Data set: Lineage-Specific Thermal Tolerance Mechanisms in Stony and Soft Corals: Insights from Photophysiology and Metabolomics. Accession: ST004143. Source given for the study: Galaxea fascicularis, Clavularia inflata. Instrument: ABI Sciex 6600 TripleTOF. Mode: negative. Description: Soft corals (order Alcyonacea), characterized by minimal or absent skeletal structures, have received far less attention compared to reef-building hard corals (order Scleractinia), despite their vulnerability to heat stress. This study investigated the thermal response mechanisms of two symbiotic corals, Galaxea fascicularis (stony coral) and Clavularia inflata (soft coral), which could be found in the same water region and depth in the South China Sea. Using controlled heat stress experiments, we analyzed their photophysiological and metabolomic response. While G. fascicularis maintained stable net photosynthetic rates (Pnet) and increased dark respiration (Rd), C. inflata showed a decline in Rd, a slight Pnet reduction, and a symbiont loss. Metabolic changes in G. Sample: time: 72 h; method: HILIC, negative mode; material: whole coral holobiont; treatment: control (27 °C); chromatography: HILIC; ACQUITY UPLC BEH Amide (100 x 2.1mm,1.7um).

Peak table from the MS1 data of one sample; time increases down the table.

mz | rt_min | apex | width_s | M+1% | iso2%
1153.604 | 3.74 | 1.7e3 | 7 | 51 | -
792.497 | 3.76 | 6.7e3 | 3 | 36 | -
715.755 | 3.76 | 2.2e3 | 3 | - | -
216.033 | 3.78 | 7.7e3 | 7 | - | -
552.325 | 3.78 | 4.3e3 | 4 | 27 | -
599.315 | 3.78 | 3.4e3 | 3 | 21 | -
451.085 | 3.78 | 2.6e3 | 9 | - | -
261.026 | 3.78 | 1.7e3 | 4 | - | -
1131.620 | 3.79 | 3.8e3 | 3 | 61 | -
1133.633 | 3.79 | 3.3e3 | 6 | 47 | -
1135.649 | 3.79 | 2.5e3 | 3 | - | -
568.264 | 3.79 | 2.4e3 | 5 | - | -
1071.602 | 3.79 | 2.3e3 | 4 | 67 | -
550.310 | 3.80 | 4.8e3 | 4 | 25 | -
1137.670 | 3.80 | 3.0e3 | 3 | 56 | 76
229.050 | 3.80 | 2.9e3 | 6 | - | -
384.223 | 3.80 | 2.7e3 | 6 | - | -
1077.646 | 3.80 | 1.7e3 | 3 | - | -
469.097 | 3.81 | 5.9e3 | 9 | - | -
727.255 | 3.81 | 2.8e3 | 4 | 35 | -
1111.655 | 3.82 | 2.6e4 | 3 | 59 | 23
1051.634 | 3.82 | 2.4e4 | 3 | 62 | 19
228.064 | 3.82 | 1.6e4 | 4 | - | -
234.043 | 3.82 | 1.5e4 | 7 | 12 | 6
141.016 | 3.82 | 8.0e3 | 49 | 5 | -
560.193 | 3.82 | 6.9e3 | 4 | 21 | -
1109.638 | 3.82 | 6.8e3 | 3 | 59 | -
368.084 | 3.82 | 6.6e3 | 5 | 25 | 19
562.176 | 3.82 | 6.2e3 | 4 | 24 | 12
106.981 | 3.82 | 6.0e3 | 6 | - | -
219.004 | 3.82 | 5.8e3 | 49 | - | -
395.102 | 3.82 | 5.8e3 | 4 | - | -
257.060 | 3.82 | 5.3e3 | 5 | - | -
590.204 | 3.82 | 5.2e3 | 4 | 19 | -
265.048 | 3.82 | 5.0e3 | 5 | - | -
264.969 | 3.82 | 4.5e3 | 6 | - | -
147.029 | 3.82 | 4.1e3 | 6 | - | -
729.236 | 3.82 | 4.0e3 | 4 | 28 | -
79.957 | 3.82 | 3.8e3 | 5 | - | -
1081.791 | 3.82 | 3.7e3 | 4 | 46 | -
393.134 | 3.82 | 3.5e3 | 4 | 16 | -
242.075 | 3.82 | 2.9e3 | 6 | - | -
303.063 | 3.82 | 2.9e3 | 6 | - | -
197.013 | 3.82 | 2.8e3 | 6 | - | -
246.043 | 3.82 | 2.7e3 | 6 | - | -
426.104 | 3.82 | 2.5e3 | 5 | - | -
702.209 | 3.82 | 2.1e3 | 4 | 53 | -
691.354 | 3.82 | 1.9e3 | 3 | - | -
638.171 | 3.82 | 1.9e3 | 4 | - | -
805.231 | 3.82 | 1.8e3 | 3 | 34 | -
620.219 | 3.82 | 1.7e3 | 3 | - | -
230.049 | 3.82 | 1.7e3 | 4 | - | -
166.053 | 3.83 | 1.7e4 | 6 | 7 | -
196.062 | 3.83 | 9.8e3 | 4 | 11 | -
338.076 | 3.83 | 5.7e3 | 6 | 23 | 25
274.040 | 3.83 | 3.0e3 | 6 | - | -
177.039 | 3.83 | 2.7e3 | 6 | - | -
423.143 | 3.83 | 2.1e3 | 6 | - | -
622.263 | 3.83 | 1.9e3 | 5 | - | -
757.264 | 3.83 | 1.9e3 | 4 | - | -
384.063 | 3.83 | 1.8e3 | 4 | - | -
647.316 | 3.84 | 3.2e4 | 3 | 38 | 9
136.991 | 3.84 | 1.2e4 | 6 | - | -
304.051 | 3.84 | 6.4e3 | 5 | 10 | -
220.995 | 3.84 | 6.2e3 | 49 | 9 | -
606.285 | 3.84 | 3.7e3 | 6 | 33 | 17
114.936 | 3.84 | 3.5e3 | 67 | - | -
294.979 | 3.84 | 3.3e3 | 6 | - | -
431.227 | 3.84 | 3.3e3 | 3 | - | -
258.059 | 3.84 | 3.0e3 | 4 | - | -
627.346 | 3.84 | 2.9e3 | 3 | - | -
227.139 | 3.84 | 2.7e3 | 5 | - | -
489.251 | 3.84 | 2.1e3 | 3 | - | -
546.276 | 3.84 | 1.9e3 | 6 | 31 | -
1025.617 | 3.85 | 1.6e4 | 3 | 52 | 14
1023.605 | 3.85 | 1.3e4 | 3 | 61 | -
628.361 | 3.85 | 9.5e3 | 4 | 28 | -
259.059 | 3.85 | 5.9e3 | 6 | - | -
613.317 | 3.85 | 4.0e3 | 5 | 20 | -
279.001 | 3.85 | 3.3e3 | 6 | 21 | -
334.063 | 3.85 | 2.0e3 | 4 | - | -
263.023 | 3.85 | 1.8e3 | 6 | - | -
232.040 | 3.85 | 1.7e3 | 6 | - | -
1085.636 | 3.86 | 1.4e4 | 3 | 55 | 19
1083.626 | 3.86 | 1.3e4 | 3 | 55 | -
281.033 | 3.86 | 2.8e3 | 8 | 19 | -
231.134 | 3.86 | 1.8e3 | 6 | - | -
510.315 | 3.87 | 7.9e3 | 4 | 23 | -
454.273 | 3.87 | 1.9e3 | 3 | - | -
508.300 | 3.89 | 7.2e3 | 4 | 18 | -
509.301 | 3.89 | 2.0e3 | 3 | - | -
681.309 | 3.90 | 2.8e3 | 3 | 24 | -
501.021 | 3.90 | 1.9e3 | 15 | - | -
548.293 | 3.91 | 2.1e4 | 4 | 30 | -
597.301 | 3.91 | 2.0e4 | 3 | 29 | -
828.477 | 3.93 | 2.0e3 | 4 | 42 | -
989.671 | 3.94 | 4.0e3 | 3 | 49 | -
482.284 | 3.94 | 1.8e3 | 4 | - | -
571.285 | 3.95 | 1.0e4 | 3 | - | -
332.980 | 3.97 | 3.4e3 | 12 | 11 | -
